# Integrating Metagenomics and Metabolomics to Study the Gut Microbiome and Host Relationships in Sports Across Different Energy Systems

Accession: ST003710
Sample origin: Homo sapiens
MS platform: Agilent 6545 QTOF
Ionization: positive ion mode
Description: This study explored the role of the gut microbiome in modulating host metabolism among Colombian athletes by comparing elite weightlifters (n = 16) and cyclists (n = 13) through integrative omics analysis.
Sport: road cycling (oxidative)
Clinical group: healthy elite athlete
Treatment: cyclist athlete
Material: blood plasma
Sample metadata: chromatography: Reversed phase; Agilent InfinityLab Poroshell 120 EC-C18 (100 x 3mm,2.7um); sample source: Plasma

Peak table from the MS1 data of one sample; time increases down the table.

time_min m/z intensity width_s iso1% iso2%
14.65 923.487 1.4e3 30 - -
14.65 431.392 1.3e3 29 - -
14.65 501.395 1.2e3 5 - -
14.67 161.096 4.9e3 5 - -
14.67 478.330 3.7e3 113 43 -
14.67 884.499 3.2e3 128 - -
14.67 114.091 1.6e3 26 - -
14.67 493.389 1.4e3 16 - -
14.69 135.044 6.6e3 9 - -
14.69 85.941 4.1e3 99 - -
14.69 57.935 4.0e3 158 - -
14.69 628.376 2.3e3 82 - -
14.69 931.496 2.2e3 85 - -
14.69 499.373 2.0e3 9 - -
14.69 184.088 2.0e3 10 - -
14.69 798.662 1.6e3 18 - -
14.69 823.510 1.5e3 11 - -
14.69 887.508 1.4e3 8 - -
14.69 346.010 1.3e3 13 - -
14.69 103.955 1.3e3 5 - -
14.69 774.657 1.3e3 6 - -
14.70 378.298 2.7e3 23 - -
14.70 719.576 2.1e3 54 - -
14.70 788.349 1.9e3 15 - -
14.70 584.480 1.9e3 7 - -
14.70 393.319 1.4e3 6 - -
14.70 892.513 1.4e3 7 - -
14.72 797.589 3.9e3 7 - -
14.72 713.500 2.7e3 37 45 -
14.72 177.112 2.3e3 38 - -
14.72 236.238 1.6e3 21 - -
14.72 158.154 1.5e3 35 - -
14.72 802.536 1.5e3 13 - -
14.74 510.452 6.7e3 4 - -
14.74 797.453 3.8e3 32 - -
14.74 807.631 3.6e3 14 - -
14.74 771.573 2.4e3 8 - -
14.74 399.251 2.1e3 65 - -
14.74 707.542 2.1e3 55 - -
14.74 794.511 1.9e3 18 - -
14.74 764.600 1.6e3 9 - -
14.74 848.650 1.6e3 15 - -
14.74 816.632 1.5e3 9 - -
14.74 573.449 1.5e3 9 - -
14.74 149.133 1.4e3 9 - -
14.74 818.658 1.2e3 7 - -
14.75 823.536 3.1e3 32 - -
14.75 778.573 2.4e3 8 59 -
14.75 755.576 2.1e3 39 - -
14.75 477.358 1.8e3 16 - -
14.75 866.494 1.6e3 13 - -
14.75 815.576 1.4e3 18 - -
14.75 879.471 1.3e3 5 - -
14.75 298.380 1.3e3 8 - -
14.75 848.594 1.2e3 10 - -
14.77 751.547 1.5e3 5 - -
14.79 706.540 3.8e3 98 - -
14.79 640.536 3.1e3 14 - -
14.79 503.410 2.7e3 3 - -
14.79 745.649 1.9e3 13 - -
14.79 184.100 1.7e3 40 - -
14.79 934.522 1.5e3 24 - -
14.79 911.520 1.3e3 10 - -
14.80 310.311 7.6e3 6 - -
14.80 465.219 4.2e3 4 - -
14.80 311.314 2.9e3 6 - -
14.80 97.101 2.2e3 11 - -
14.80 775.571 1.9e3 4 - -
14.80 859.497 1.4e3 22 - -
14.80 137.133 1.2e3 8 - -
14.82 84.946 2.2e3 101 - -
14.82 121.040 2.0e3 24 - -
14.82 612.505 1.7e3 7 - -
14.82 83.086 1.6e3 6 - -
14.82 617.474 1.5e3 26 - -
14.82 543.430 1.3e3 8 - -
14.84 71.086 1.9e3 15 - -
14.84 821.587 1.7e3 43 - -
14.84 132.102 1.7e3 25 - -
14.84 85.101 1.7e3 7 - -
14.84 855.578 1.3e3 12 - -
14.85 379.228 7.8e3 6 25 -
14.85 815.694 1.8e3 52 - -
14.85 82.938 1.5e3 20 - -
14.85 801.680 1.5e3 48 - -
14.85 742.650 1.4e3 8 - -
14.85 69.070 1.4e3 6 - -
14.87 509.383 3.1e3 4 - -
14.87 444.346 3.0e3 4 - -
14.87 499.377 2.1e3 9 - -
14.87 521.386 1.7e3 7 - -
14.87 584.486 1.5e3 6 - -
14.87 441.320 1.2e3 4 - -
14.89 250.087 6.3e3 4 - -
14.89 414.431 4.7e3 5 - -
14.89 798.455 2.5e3 45 - -
14.89 493.390 1.9e3 24 - -
14.89 948.477 1.8e3 42 - -
14.89 445.368 1.7e3 48 - -
14.89 515.371 1.7e3 21 - -
14.89 591.459 1.6e3 23 - -
14.89 755.607 1.5e3 19 - -
14.89 475.378 1.3e3 13 - -
14.90 536.468 7.6e3 5 40 -
14.90 429.374 4.4e3 35 - -
14.90 119.086 2.4e3 31 - -
14.90 133.101 1.9e3 6 - -
14.90 912.524 1.9e3 33 - -
14.90 753.563 1.7e3 45 - -
14.90 536.400 1.6e3 7 - -
14.90 114.091 1.5e3 7 - -
14.92 775.598 2.3e3 35 - -
14.92 804.661 1.5e3 9 - -
14.92 420.320 1.4e3 19 - -
14.92 105.034 1.4e3 24 - -
14.92 892.522 1.3e3 11 - -
14.92 777.469 1.2e3 25 - -
14.93 716.558 3.5e3 9 - -
14.93 728.584 1.7e3 14 - -
14.93 256.301 1.4e3 10 - -
14.93 868.516 1.3e3 16 - -
14.93 470.421 1.3e3 10 - -
14.95 305.248 6.9e3 3 - -
14.95 781.594 6.2e3 8 - -
14.95 185.079 2.8e3 33 - -
14.95 467.373 2.7e3 5 - -
14.95 823.533 2.3e3 9 - -
14.95 473.364 1.9e3 6 - -
14.95 734.620 1.7e3 11 - -
14.95 726.553 1.7e3 25 - -
14.95 800.534 1.7e3 8 - -
14.95 934.517 1.6e3 10 - -
14.95 880.531 1.6e3 22 - -
14.95 586.504 1.6e3 11 - -
14.95 865.528 1.6e3 9 - -
14.97 835.662 3.5e3 10 - -
14.97 87.936 2.9e3 6 - -
14.97 135.117 2.6e3 87 - -
14.97 407.335 2.5e3 23 - -
14.97 452.393 1.5e3 5 - -
14.97 946.475 1.4e3 7 - -
14.97 799.454 1.3e3 10 - -
14.98 118.967 2.0e3 67 - -
14.98 513.355 1.6e3 4 - -
14.98 536.165 1.6e3 43 - -
14.98 689.559 1.4e3 22 - -
15.00 776.569 1.9e3 23 - -
15.02 596.510 3.6e3 17 - -
15.02 80.940 2.8e3 45 - -
15.02 270.280 2.4e3 7 - -
15.02 878.475 1.9e3 39 - -
15.02 141.114 1.6e3 89 - -
15.03 746.570 5.1e3 8 - -
15.03 823.514 2.6e3 15 - -
15.03 854.464 2.2e3 30 - -
15.03 775.634 1.6e3 13 - -
15.05 408.333 6.6e3 6 - -
15.05 672.528 3.0e3 6 46 -
15.05 363.311 3.0e3 10 - -
15.05 645.498 2.9e3 7 - -
15.05 848.648 2.1e3 134 - -
15.05 788.728 1.8e3 11 - -
15.05 776.605 1.8e3 15 - -
15.05 277.216 1.6e3 6 - -
15.07 599.465 3.0e3 12 - -
15.07 828.606 2.2e3 12 - -
15.07 745.658 2.1e3 11 - -
15.07 115.964 1.8e3 33 - -
15.08 109.101 8.3e3 6 - -
15.08 71.086 7.6e3 5 - -
15.08 97.101 7.0e3 5 - -
15.08 57.070 6.8e3 6 - -
15.08 221.227 6.3e3 5 - -
15.08 81.070 5.8e3 5 - -
15.08 83.086 5.6e3 5 - -
15.08 406.330 5.5e3 8 - -
15.08 137.133 5.0e3 5 - -
15.08 85.101 4.6e3 5 - -
15.08 433.210 4.3e3 4 - -
15.08 69.070 4.2e3 6 - -
15.08 552.484 3.4e3 16 - -
15.08 519.405 3.2e3 13 - -
15.08 489.356 2.9e3 10 - -
15.08 77.039 2.7e3 36 - -
15.08 541.387 2.4e3 8 - -
15.08 425.364 2.2e3 50 - -
15.08 491.372 2.1e3 14 - -
15.08 517.388 2.1e3 27 - -
15.08 339.272 2.1e3 5 - -
15.08 487.340 2.0e3 6 - -
15.10 111.117 4.5e3 6 - -
15.10 628.500 3.9e3 12 - -
15.10 533.382 3.8e3 4 - -
15.10 395.364 2.6e3 8 - -
15.10 531.274 2.5e3 5 - -
15.10 578.418 2.4e3 4 - -
15.10 520.339 1.7e3 9 - -
15.10 541.451 1.6e3 14 - -
15.10 533.457 1.3e3 8 - -
15.12 354.337 6.3e3 5 - -
